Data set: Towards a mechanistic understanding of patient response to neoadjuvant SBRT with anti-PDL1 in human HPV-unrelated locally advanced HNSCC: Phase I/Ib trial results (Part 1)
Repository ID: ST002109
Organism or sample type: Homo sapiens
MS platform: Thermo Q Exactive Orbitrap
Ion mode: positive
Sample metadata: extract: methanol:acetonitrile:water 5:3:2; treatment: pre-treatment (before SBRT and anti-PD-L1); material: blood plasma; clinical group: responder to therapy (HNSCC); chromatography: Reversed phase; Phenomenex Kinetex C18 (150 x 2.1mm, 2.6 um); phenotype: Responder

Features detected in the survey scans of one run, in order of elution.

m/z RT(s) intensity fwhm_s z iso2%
759.634 118 1.2e5 6 - -
255.206 118 1.2e5 2 - -
766.573 118 1.2e5 10 1 -
482.360 118 1.2e5 8 1 -
320.206 118 3.9e4 1 - -
275.185 118 3.4e5 3 1 -
756.553 118 3.1e5 7 1 -
257.174 118 3.0e5 4 - -
732.553 118 3.0e5 7 1 -
480.344 118 3.0e5 4 1 -
144.982 118 2.6e5 17 - -
457.183 118 2.2e5 2 1 -
129.091 118 2.1e5 2 - -
729.589 118 1.7e5 9 - -
536.270 118 1.6e5 3 1 -
240.232 118 1.5e5 4 - -
502.292 118 1.5e5 9 1 -
834.599 118 1.5e5 7 - -
768.588 118 1.4e5 9 - -
275.148 118 1.3e5 3 - -
800.614 118 1.2e5 7 - -
519.325 118 1.1e5 9 - -
794.604 118 1.1e5 7 1 -
744.553 118 1.1e5 6 1 -
570.355 118 9.4e4 8 1 -
511.358 118 9.3e4 8 - -
742.573 118 8.7e4 5 - -
256.190 118 8.3e4 2 - -
302.214 118 7.8e4 3 - -
796.582 118 7.8e4 4 - -
706.537 118 7.8e4 6 - -
832.584 118 7.7e4 7 - -
342.277 118 7.3e4 9 - -
480.308 118 6.8e4 5 - -
193.122 118 6.7e4 5 - -
508.340 118 6.7e4 5 - -
243.159 118 5.8e4 4 - -
432.310 118 5.8e4 2 - -
297.167 118 5.3e4 3 - -
154.123 118 5.1e4 4 - -
519.243 118 5.0e4 3 - -
320.243 118 4.9e4 1 - -
330.227 118 4.5e4 3 - -
329.270 118 4.5e4 6 - -
386.289 118 4.4e4 3 - -
144.138 118 4.3e4 7 - -
509.334 118 4.3e4 3 - -
478.333 118 4.2e4 1 - -
108.045 118 4.0e4 3 - -
470.332 118 3.5e4 1 - -
251.128 118 3.5e4 4 - -
813.682 118 1.5e5 9 - -
763.594 118 1.4e5 11 - -
82.639 118 1.3e5 2 - -
804.550 118 7.8e4 11 - -
730.537 118 7.1e4 6 - -
772.583 118 7.0e4 8 - -
292.175 118 5.1e4 2 - -
594.311 118 5.0e4 3 - -
746.604 118 4.4e4 8 - -
213.148 119 3.2e4 5 - -
136.076 119 4.4e4 4 - -
214.180 119 7.3e4 3 - -
227.164 119 5.7e4 5 - -
747.571 119 3.0e4 4 - -
547.274 120 2.3e5 3 1 -
368.279 120 1.1e5 3 1 -
83.082 120 1.1e5 2 - -
156.138 120 1.1e5 3 - -
277.128 120 8.4e4 3 - -
131.053 120 3.4e4 3 - -
94.066 120 3.1e4 5 - -
83.076 120 2.8e4 6 - -
143.107 120 2.7e4 4 - -
95.086 120 2.6e4 5 - -
157.050 120 2.6e4 3 - -
241.216 120 1.9e4 3 - -
569.256 120 9.6e4 3 1 -
792.588 120 5.2e4 7 1 -
203.091 120 4.4e4 3 - -
799.667 120 3.2e4 4 - -
185.117 120 2.9e4 4 - -
529.264 120 2.8e4 2 - -
331.247 120 2.9e5 3 - -
295.226 120 2.9e5 3 - -
344.279 120 1.6e5 3 1 -
322.186 120 9.4e4 3 - -
356.279 120 9.3e4 3 - -
163.112 120 8.8e4 5 - -
209.153 120 4.9e4 7 - -
122.097 120 3.6e4 4 - -
814.626 120 2.4e4 3 - -
691.565 120 2.0e4 2 - -
534.295 121 2.7e4 2 - -
348.274 121 2.7e4 3 - -
423.288 121 2.4e4 2 - -
750.541 121 2.2e4 4 - -
118.032 121 2.2e4 4 - -
230.248 121 1.6e5 2 1 -
835.602 121 9.0e4 7 1 -
376.305 121 3.8e4 3 - -
740.520 121 2.8e4 6 - -
299.258 121 2.8e4 3 - -
469.240 121 2.7e5 2 1 -
546.355 121 2.7e5 6 1 -
622.342 121 2.1e5 2 1 -
526.292 121 1.9e5 4 1 -
429.248 121 1.8e5 2 1 -
254.248 121 1.1e5 4 - -
627.298 121 7.5e4 3 1 -
769.591 121 6.7e4 11 - -
353.229 121 6.6e4 3 - -
587.306 121 6.4e4 2 - -
454.292 121 6.4e4 4 - -
801.618 121 5.9e4 8 - -
332.251 121 5.4e4 4 - -
296.230 121 5.0e4 4 - -
403.233 121 4.6e4 3 - -
163.075 121 4.3e4 4 - -
197.165 121 4.1e4 6 - -
420.259 121 3.4e4 3 - -
214.253 121 2.9e4 2 - -
485.214 121 2.9e4 2 - -
223.169 121 2.7e4 6 - -
277.216 121 2.7e4 4 - -
797.586 121 2.6e4 7 - -
764.597 121 2.6e4 4 - -
136.022 121 2.5e4 4 - -
394.295 121 2.3e4 2 - -
179.143 121 2.2e4 4 - -
322.259 121 1.6e4 5 - -
277.200 121 1.5e4 3 - -
229.199 122 5.4e4 3 - -
358.295 122 4.3e4 3 - -
621.366 122 3.0e4 3 - -
483.327 122 2.1e4 5 - -
76.040 122 3.4e5 3 - -
85.068 122 5.6e4 3 - -
191.164 122 4.9e4 2 - -
108.081 122 3.4e4 4 - -
156.042 122 3.0e4 4 - -
224.067 122 2.9e4 4 - -
100.113 122 1.6e4 4 - -
250.178 122 1.6e4 3 - -
115.095 122 1.2e4 4 - -
228.196 123 3.0e5 4 - -
575.305 123 2.5e5 4 1 7
370.295 123 1.6e5 4 1 -
593.335 123 1.4e5 4 1 -
225.060 123 8.2e4 3 - -
224.062 123 8.1e4 4 - -
620.363 123 7.5e4 4 - -
264.090 123 6.9e4 5 - -
233.111 123 4.2e4 5 - -
598.290 123 4.0e4 3 - -
105.111 123 3.4e4 10 - -
157.122 123 2.3e4 4 - -
170.081 123 1.7e4 2 - -
724.526 123 1.6e4 3 - -
87.092 123 1.5e4 2 - -
773.652 123 1.1e4 4 - -
750.389 123 1.5e4 3 - -
269.258 123 1.7e5 4 1 -
232.154 123 6.8e4 3 - -
217.104 123 6.3e4 9 - -
177.164 123 3.2e4 3 - -
255.159 123 2.2e4 2 - -
193.159 123 2.2e4 4 - -
591.317 123 2.0e4 2 - -
213.185 123 1.4e4 2 - -
151.075 123 1.3e4 3 - -
125.107 123 1.3e4 4 - -
165.091 123 1.2e4 3 - -
225.185 123 1.2e4 4 - -
173.078 123 1.1e4 5 - -
764.521 123 1.1e4 7 - -
744.584 123 1.0e4 3 - -
267.195 123 9.3e3 2 - -
279.093 124 2.2e5 3 1 -
597.287 124 9.7e4 4 - -
463.232 124 9.1e4 4 1 -
450.321 124 8.2e4 4 - -
268.263 124 6.5e4 6 1 49
251.127 124 6.4e4 3 - -
109.065 124 4.4e4 4 - -
83.041 124 3.9e4 4 - -
192.138 124 3.8e4 3 - -
302.305 124 3.4e4 3 - -
195.174 124 3.1e4 3 - -
197.117 124 2.6e4 3 - -
357.278 124 2.0e4 3 - -
237.110 124 2.0e4 3 - -
207.032 124 1.8e4 3 - -
354.318 124 1.8e4 4 - -
215.164 124 1.6e4 4 - -
166.026 124 1.6e4 3 - -
168.065 124 1.4e4 1 - -
791.562 124 1.1e4 3 - -
414.300 124 2.3e4 3 - -
209.117 124 2.1e4 3 - -
396.310 124 1.2e4 4 - -
247.096 124 1.2e4 13 - -
650.374 125 2.0e5 3 1 10
655.329 125 9.3e4 3 1 11
678.405 125 8.6e4 3 1 -
615.336 125 5.6e4 2 1 -
270.315 125 2.0e4 2 - -
671.303 125 1.8e4 2 - -
433.314 125 1.8e4 3 - -
798.537 125 1.6e4 5 - -
778.535 125 1.1e4 4 - -
800.671 125 9.3e3 2 - -
526.264 125 7.1e4 4 1 -
451.324 125 3.5e4 3 - -
633.347 125 3.4e4 3 1 -
282.279 125 2.7e4 7 - -
170.154 125 2.6e4 2 - -
796.524 125 2.2e4 6 1 -
103.956 125 1.7e4 5 - -
120.081 125 1.0e4 7 - -
332.331 125 9.9e3 4 - -
364.357 125 9.2e3 3 - -
226.199 125 8.7e3 6 - -
294.227 125 8.6e3 2 - -
167.154 125 8.2e3 6 - -
542.322 125 7.9e3 3 - -
327.008 125 4.6e4 3 - -
329.004 125 4.5e4 3 - -
778.420 125 3.9e4 3 - -
311.185 125 2.4e4 3 - -
233.078 125 1.7e4 5 - -
177.091 125 1.7e4 2 - -
783.376 125 1.6e4 2 - -
761.395 125 1.5e4 2 - -
112.896 125 1.3e4 4 - -
305.222 126 3.2e4 3 - -
283.238 126 2.7e4 7 - -
85.068 126 1.6e4 7 - -
752.556 126 1.4e4 5 - -
445.279 126 1.0e4 2 - -
792.552 126 9.7e3 10 - -
246.134 126 9.2e3 2 - -
820.524 126 8.2e3 5 - -
241.104 126 8.0e3 3 - -
742.537 126 7.3e3 4 - -
387.192 126 2.4e4 3 - -
460.269 127 9.4e4 2 1 -
177.054 127 2.2e4 3 - -
432.237 127 7.5e4 3 1 -
225.196 127 4.7e4 6 - -
295.190 127 3.1e4 2 - -
372.310 127 2.7e4 3 1 -
119.086 127 1.9e4 6 - -
183.174 127 7.0e3 4 - -
304.299 128 8.0e4 3 1 -
286.143 128 5.9e4 3 1 -
683.360 128 3.9e4 3 1 -
172.169 128 2.5e4 4 - -
836.462 128 2.0e4 2 - -
706.436 128 1.8e4 3 - -
661.378 128 1.7e4 2 - -
438.196 128 9.6e3 4 - -
841.418 128 8.2e3 2 - -
213.196 128 7.5e3 2 - -
806.452 128 2.1e4 3 1 -
197.165 129 2.1e5 3 1 -
137.132 129 1.6e4 3 - -
184.169 129 1.6e4 2 - -
453.167 129 1.6e4 4 - -
96.922 129 5.5e3 7 - -
415.211 129 2.7e5 5 1 4
212.201 129 1.6e5 2 1 -
398.326 129 4.2e4 3 1 -
437.193 129 3.4e4 5 - -
281.138 129 1.9e4 5 - -
296.294 129 8.7e3 11 - -
81.071 129 8.6e3 3 - -
299.149 129 7.4e3 3 - -
179.106 129 7.2e3 2 - -
256.299 130 1.7e5 3 1 -
418.243 130 1.1e5 2 1 -
401.216 130 5.3e4 2 - -
423.198 130 4.6e4 2 - -
446.274 130 3.6e4 2 - -
864.493 130 3.1e4 2 - -
869.449 130 2.1e4 2 - -
170.096 130 8.3e3 6 - -
149.060 130 7.0e3 4 - -
302.232 131 1.3e4 3 - -
285.206 131 7.5e3 4 - -
424.341 132 6.9e4 3 1 -
279.206 132 1.8e4 2 - -
298.347 132 1.1e4 2 - -
391.284 132 4.6e3 4 - -
195.101 133 1.2e4 5 - -
199.169 133 9.3e3 6 - -
111.117 133 7.8e3 4 - -
241.074 133 6.6e3 4 - -
357.278 133 8.9e3 2 - -
798.537 133 7.2e3 4 - -
125.071 134 8.1e4 4 - -
356.070 134 6.5e3 4 - -
281.164 134 3.9e4 4 - -
604.332 135 1.1e5 2 1 -
609.287 135 6.0e4 2 1 -
632.363 135 1.7e4 2 - -
158.081 135 7.3e3 6 - -
119.082 135 7.6e3 7 - -
99.045 135 7.4e3 4 - -
595.135 135 6.0e3 8 - -
429.248 135 2.9e5 2 1 4
474.306 135 1.7e5 2 1 4
467.204 135 6.7e4 2 1 -
136.075 136 1.2e4 5 - -
465.128 136 1.1e4 6 - -
144.138 136 6.1e3 8 - -
167.129 136 1.1e4 4 - -
79.042 136 7.4e3 2 - -
267.172 137 5.6e4 3 - -
140.011 137 9.7e3 2 - -
104.107 137 3.4e5 2 - -
332.331 137 4.1e4 3 1 -
253.227 137 2.3e4 5 - -
402.358 137 2.1e4 2 - -
235.169 137 1.6e4 3 - -
122.925 137 1.2e4 2 - -
111.021 137 7.2e3 3 - -
365.136 138 1.3e4 2 - -
132.066 138 9.3e3 10 - -
169.072 138 8.8e3 4 - -
299.061 138 6.9e3 13 - -
400.342 138 6.5e4 3 1 -
367.376 138 1.6e4 6 - -
200.201 138 1.2e4 13 - -
163.075 138 1.1e4 2 - -
120.081 138 7.1e3 5 - -
182.081 138 6.9e3 3 - -
114.043 138 6.3e3 4 - -
131.082 139 9.1e4 9 - -
632.363 139 1.6e5 2 1 -
637.319 139 1.4e5 2 1 -
113.060 139 5.9e4 20 - -
660.395 139 2.5e4 2 - -
653.293 139 2.2e4 2 - -
615.337 139 1.6e4 2 - -
158.081 139 1.3e4 29 - -
374.098 139 1.1e4 19 - -
232.985 139 9.9e3 11 - -
207.033 139 8.6e3 5 - -
168.113 139 7.5e3 2 - -
315.093 139 7.1e3 9 - -
612.168 139 6.1e3 4 - -
399.250 140 1.6e4 2 - -
272.258 140 1.0e4 6 - -
248.059 140 9.4e3 10 - -
156.102 140 8.2e3 5 - -
257.114 140 7.0e3 5 - -
366.373 140 6.4e4 6 - -
219.174 140 1.4e4 2 - -
142.050 140 1.1e4 17 - -
129.102 140 5.8e3 6 - -
224.067 140 1.2e4 18 - -
81.018 140 9.7e3 16 - -
170.096 140 8.2e3 3 - -
203.092 140 7.1e3 5 - -
171.138 140 6.6e3 5 - -
160.097 140 6.2e3 4 - -
182.985 141 3.3e4 5 - -
111.044 141 9.2e3 19 - -
151.087 141 7.6e3 3 - -
426.357 141 9.9e4 3 1 -
149.023 141 8.2e4 3 - -
205.086 141 2.0e4 3 - -
301.141 141 1.9e4 2 - -
66.035 141 1.1e4 2 - -
167.930 141 7.1e3 2 - -
340.357 142 7.9e4 5 1 -
279.159 142 6.0e4 3 1 -
326.378 142 2.1e4 2 - -
190.050 142 1.1e4 6 - -
69.071 142 1.0e4 8 - -
173.078 142 8.3e3 4 - -
167.081 142 8.1e3 3 - -
668.176 142 1.4e4 28 - -
284.331 142 1.3e4 2 - -
181.026 142 9.7e3 14 - -
85.061 142 9.2e3 8 - -
610.183 142 7.9e3 12 - -
83.081 142 2.4e4 7 - -
119.082 142 1.5e4 5 - -
538.149 142 1.1e4 10 - -
99.045 142 1.0e4 7 - -
89.060 142 9.1e3 8 - -
140.126 142 7.0e3 7 - -
146.081 143 1.3e4 20 - -
241.074 143 1.1e4 5 - -
785.651 143 9.9e3 3 - -
87.045 143 9.5e3 8 - -
181.085 143 7.4e3 3 - -
135.055 143 7.2e3 6 - -
